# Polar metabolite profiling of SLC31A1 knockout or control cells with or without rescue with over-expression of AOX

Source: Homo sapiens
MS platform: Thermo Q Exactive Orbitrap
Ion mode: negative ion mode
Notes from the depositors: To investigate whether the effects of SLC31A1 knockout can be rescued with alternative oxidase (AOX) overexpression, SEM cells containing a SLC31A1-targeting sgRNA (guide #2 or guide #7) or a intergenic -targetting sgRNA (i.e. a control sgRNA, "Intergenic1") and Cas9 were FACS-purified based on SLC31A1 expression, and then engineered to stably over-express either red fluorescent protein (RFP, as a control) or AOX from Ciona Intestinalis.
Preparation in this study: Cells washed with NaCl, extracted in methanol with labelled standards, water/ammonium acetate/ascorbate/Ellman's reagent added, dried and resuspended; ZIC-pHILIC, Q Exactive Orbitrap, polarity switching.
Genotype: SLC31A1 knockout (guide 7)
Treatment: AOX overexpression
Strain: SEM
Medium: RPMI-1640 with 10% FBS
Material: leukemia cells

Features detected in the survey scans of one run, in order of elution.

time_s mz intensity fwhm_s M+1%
106 334.096 1.2e5 30 -
107 426.990 1.3e5 12 -
107 423.074 1.0e5 25 -
108 776.564 9.2e4 28 -
109 548.966 4.4e5 30 -
109 550.962 2.1e5 18 31
109 349.978 1.8e5 22 -
109 350.985 1.7e5 21 -
109 277.145 1.1e5 35 -
110 456.973 2.4e5 22 -
110 422.921 8.1e4 16 -
111 289.102 2.3e5 30 -
111 458.971 1.1e5 21 -
112 549.960 7.5e5 22 -
112 333.092 6.8e5 30 -
112 503.973 1.2e5 21 -
112 192.049 9.8e5 30 -
112 165.041 4.9e5 57 -
114 135.030 4.4e5 9 -
114 158.127 1.7e5 34 -
114 193.052 1.3e5 28 -
114 806.597 1.3e5 37 -
114 760.519 8.4e4 7 -
114 88.988 8.1e4 39 -
114 772.059 8.0e4 13 -
114 179.056 7.9e4 16 -
115 171.139 6.5e5 45 -
115 848.610 5.5e5 57 -
115 153.992 1.0e5 9 -
117 157.124 1.5e6 37 -
117 770.060 3.3e5 27 47
117 257.982 2.3e5 6 -
117 354.963 1.2e5 18 -
117 226.030 1.2e5 10 -
117 382.999 1.2e5 16 -
117 423.228 1.1e5 10 -
117 379.204 1.1e5 12 -
117 87.045 1.1e5 39 -
117 172.143 9.2e4 33 -
117 416.948 9.1e4 12 -
117 378.804 8.7e4 11 -
117 790.549 8.5e4 7 -
117 153.031 8.3e4 30 -
117 153.990 8.1e4 7 -
118 143.108 8.3e5 15 -
118 191.108 1.2e5 28 -
120 212.012 1.5e5 27 -
120 251.483 9.7e4 16 -
121 116.929 8.5e4 10 -
122 426.988 7.9e4 6 -
123 393.982 1.2e5 18 -
123 143.072 1.1e5 31 -
123 153.992 1.1e5 8 -
123 233.155 1.1e5 24 -
124 378.024 1.8e5 22 -
124 254.052 1.1e5 24 -
124 347.055 6.2e5 34 -
124 272.063 2.2e5 20 -
124 744.558 2.1e5 57 -
124 123.015 2.1e5 33 -
124 197.996 1.3e5 20 -
124 304.056 1.0e5 18 -
124 185.987 9.5e4 15 -
124 131.035 9.2e4 39 -
125 242.176 8.3e5 27 -
125 295.898 1.1e5 18 -
125 258.921 7.8e4 18 -
126 457.054 3.1e5 17 -
126 268.073 1.9e5 14 20
126 348.047 1.5e5 34 -
126 745.562 1.2e5 52 -
126 448.307 1.1e5 19 -
126 413.064 7.9e4 12 -
127 129.092 8.3e5 23 -
127 482.255 8.8e4 31 -
129 570.042 4.0e5 9 -
129 228.161 1.4e5 11 -
129 153.023 9.4e4 17 -
129 198.955 8.1e4 22 -
130 143.108 1.1e6 23 9
130 279.045 3.5e5 24 16
130 209.009 2.4e5 18 -
130 243.180 1.3e5 24 -
130 323.035 1.3e5 19 -
130 571.045 1.1e5 10 -
130 71.890 1.1e5 8 -
130 135.971 8.4e4 28 -
130 177.092 7.8e4 18 -
132 129.056 6.8e5 5 -
132 178.984 3.1e5 15 -
132 149.000 2.7e5 14 -
132 123.011 1.7e5 8 -
132 149.042 1.1e5 6 -
132 130.017 9.9e4 6 -
132 148.945 9.1e4 8 -
132 154.088 8.6e4 46 -
132 199.983 8.2e4 22 -
133 320.089 4.0e5 18 19
133 213.964 3.8e5 9 -
133 148.988 3.4e5 11 -
